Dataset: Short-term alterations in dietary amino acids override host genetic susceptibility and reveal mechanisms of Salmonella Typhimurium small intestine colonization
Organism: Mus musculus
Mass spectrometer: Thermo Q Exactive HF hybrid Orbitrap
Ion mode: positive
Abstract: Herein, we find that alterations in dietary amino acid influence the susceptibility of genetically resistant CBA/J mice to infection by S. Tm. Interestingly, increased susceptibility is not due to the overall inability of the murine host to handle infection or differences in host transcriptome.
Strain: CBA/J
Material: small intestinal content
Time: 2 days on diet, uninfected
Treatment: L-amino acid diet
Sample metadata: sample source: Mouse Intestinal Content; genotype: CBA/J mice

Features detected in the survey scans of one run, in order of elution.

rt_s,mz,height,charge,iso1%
321,403.2549,2.2e6,1,19
321,513.2992,2.0e6,1,27
321,284.0988,1.0e6,1,10
321,306.0807,6.0e5,1,12
321,202.1186,1.7e6,-,-
321,494.8114,4.5e5,-,-
322,425.2367,1.1e6,1,21
322,225.1209,1.1e6,1,10
322,158.1176,9.8e5,-,-
322,276.1441,5.5e5,1,13
323,577.3343,2.7e6,1,33
323,599.3162,1.3e6,1,27
323,288.1917,6.4e5,1,16
324,202.1186,1.8e6,-,-
324,281.1495,9.9e5,1,16
324,84.9117,7.2e5,-,-
324,396.2128,4.5e5,1,18
324,310.1734,3.2e5,1,14
324,86.9090,3.1e5,-,-
324,615.2901,8.7e5,1,29
324,441.2108,3.4e5,1,22
324,241.0948,3.2e5,-,-
324,322.0547,3.0e5,1,11
325,74.0964,3.4e6,-,-
326,74.0964,3.1e6,-,-
327,122.9244,9.5e5,-,-
328,122.9244,2.1e6,-,-
328,203.1391,1.7e6,-,-
328,206.8859,6.0e5,-,-
328,248.1492,7.9e5,1,13
328,311.1599,1.4e6,1,17
328,237.1233,5.9e5,1,14
329,349.1158,3.0e5,1,16
330,374.8083,3.7e5,1,6
330,460.7676,3.4e5,-,-
331,290.8470,2.7e6,1,4
331,206.8859,1.5e6,1,2
331,458.7697,8.3e5,-,-
331,542.7311,8.2e5,-,-
331,124.9226,7.8e5,-,-
331,626.6923,4.2e5,-,-
331,544.7290,4.0e5,1,8
331,794.6147,3.5e5,1,37
331,144.1019,6.2e5,-,-
331,710.6535,3.9e5,-,-
332,150.0583,2.4e6,-,-
333,360.2125,4.2e5,1,20
333,182.0578,3.9e5,-,-
334,144.1019,2.6e6,1,7
334,513.2991,3.9e5,-,-
334,393.8925,3.4e5,-,-
335,133.0317,3.3e6,1,5
335,225.9700,1.2e6,1,5
335,104.0529,6.9e5,-,-
335,119.0832,3.6e5,-,-
336,92.0372,5.2e5,-,-
336,151.0617,6.4e5,-,-
336,684.3557,4.1e5,-,-
336,74.0964,3.4e6,-,-
336,133.0317,3.2e6,1,6
336,104.0529,7.7e5,1,6
337,106.0862,3.6e5,-,-
337,209.9961,3.1e5,-,-
337,226.1549,8.8e5,1,13
337,140.0682,3.1e5,1,8
338,74.0964,3.4e6,-,-
338,262.0686,3.1e5,-,-
338,233.1495,2.6e6,-,-
338,203.1391,1.2e6,1,11
338,271.1052,9.2e5,1,11
338,312.1317,5.7e5,1,13
338,722.3116,3.3e5,1,31
338,298.1162,3.2e5,-,-
339,255.1312,3.9e5,1,9
339,524.2479,3.4e5,1,22
339,427.1951,3.2e5,1,17
339,382.2445,3.1e5,1,22
339,106.0862,7.9e5,1,5
339,286.1759,4.3e5,-,-
339,233.1496,3.2e6,1,12
339,389.2391,4.6e5,1,19
339,243.1128,3.3e5,-,-
340,486.2920,7.6e5,1,23
340,262.1185,3.3e5,-,-
340,74.0964,3.3e6,-,-
340,279.1338,8.7e5,1,16
340,634.2111,4.6e5,1,38
340,511.0540,3.5e5,1,28
340,162.0761,1.7e6,-,-
340,189.1234,1.3e6,-,-
340,92.0372,5.1e5,-,-
340,367.1498,3.5e5,1,25
341,332.2177,4.0e5,1,18
341,74.0964,3.4e6,-,-
341,353.0833,5.7e5,1,15
341,294.1811,4.0e5,-,-
342,283.1399,5.2e5,-,-
342,304.1865,6.3e5,1,13
342,383.1445,4.5e5,1,18
342,291.1631,3.4e5,2,31
342,657.3079,7.6e5,1,32
342,223.1077,7.6e5,-,-
342,403.2548,5.3e5,1,22
342,162.0761,3.0e6,1,7
342,281.1494,8.7e5,1,19
342,286.1395,5.2e5,1,15
343,501.1646,1.6e6,1,22
343,297.1443,1.6e6,-,-
343,345.2129,3.8e5,1,17
343,285.1555,1.9e6,-,-
343,535.0893,1.5e6,-,-
343,346.1970,4.9e5,1,20
343,318.2021,3.1e5,1,18
343,290.1496,3.1e5,-,-
343,170.1627,2.7e6,-,-
343,499.1290,7.7e5,-,-
343,130.0498,7.4e5,-,-
343,630.3082,7.0e5,-,-
343,274.1759,5.9e5,-,-
343,84.0448,3.4e5,-,-
343,260.1604,3.4e5,-,-
343,234.0971,3.1e5,-,-
344,498.2881,9.4e5,-,-
344,150.0583,7.9e5,-,-
344,350.1013,8.3e5,1,15
344,630.8095,4.3e5,2,46
344,316.1865,3.6e5,-,-
344,176.1282,3.5e5,-,-
344,514.1600,3.0e6,1,22
344,533.3253,1.4e6,1,28
344,221.0953,1.3e6,-,-
344,243.1338,1.2e6,-,-
344,544.3113,9.0e5,1,31
344,218.1386,6.4e5,-,-
344,453.1434,5.0e5,-,-
344,205.0819,4.8e5,-,-
344,536.0928,4.4e5,-,-
344,266.1345,3.9e5,-,-
344,261.1443,2.9e6,1,14
344,259.0923,1.1e6,-,-
344,170.6031,1.0e6,-,-
344,685.2491,6.4e5,1,32
344,378.1690,4.1e5,-,-
345,215.1390,1.6e6,1,14
345,615.2885,1.3e6,1,13
345,104.0706,7.7e5,-,-
345,208.0637,3.9e5,-,-
345,155.0927,3.8e5,-,-
345,293.0798,3.7e5,-,-
345,103.0390,3.1e5,-,-
345,171.7374,1.0e6,-,-
345,190.1266,5.8e5,-,-
345,170.6006,4.8e5,-,-
345,171.7399,4.4e5,-,-
345,264.1076,3.8e5,-,-
345,600.1964,3.3e5,-,-
345,541.1710,3.1e5,-,-
345,186.0873,1.6e6,1,12
345,172.1661,1.5e6,1,8
345,542.1912,7.5e5,1,26
345,111.1477,7.0e5,-,-
345,272.1602,4.9e5,-,-
345,275.1599,4.6e5,-,-
345,480.2775,4.1e5,-,-
345,141.1134,3.9e5,-,-
345,262.1284,3.8e5,-,-
345,478.0677,3.1e5,-,-
345,241.1545,9.6e5,-,-
345,416.2288,6.7e5,1,28
345,253.1657,6.6e5,-,-
345,618.2372,5.5e5,1,35
346,303.0708,2.8e6,1,16
346,384.1146,8.0e5,1,15
346,224.0777,3.1e5,-,-
346,520.1190,8.4e5,-,-
346,462.0937,5.7e5,1,21
346,153.1584,3.0e6,-,-
346,127.0389,4.4e5,-,-
347,276.1579,7.1e5,2,34
347,519.1154,3.2e6,-,-
347,621.3272,5.2e5,-,-
347,138.0550,3.4e5,-,-
347,413.1234,6.0e5,1,17
347,342.1293,2.4e6,1,16
347,325.0527,9.7e5,-,-
347,245.0768,4.5e5,-,-
348,158.0812,5.9e5,1,7
348,246.1335,5.2e5,1,21
348,102.1278,5.2e5,1,9
348,118.0861,1.4e6,-,-
349,364.1111,4.2e5,-,-
350,122.0712,5.2e5,1,8
350,303.8835,4.0e5,-,-
350,494.8115,1.3e6,1,12
350,147.1208,4.0e5,-,-
351,221.0921,5.2e5,-,-
355,118.0861,1.7e6,-,-
355,233.1496,5.1e5,-,-
356,700.3333,5.4e5,1,37
356,486.2920,6.0e5,1,25
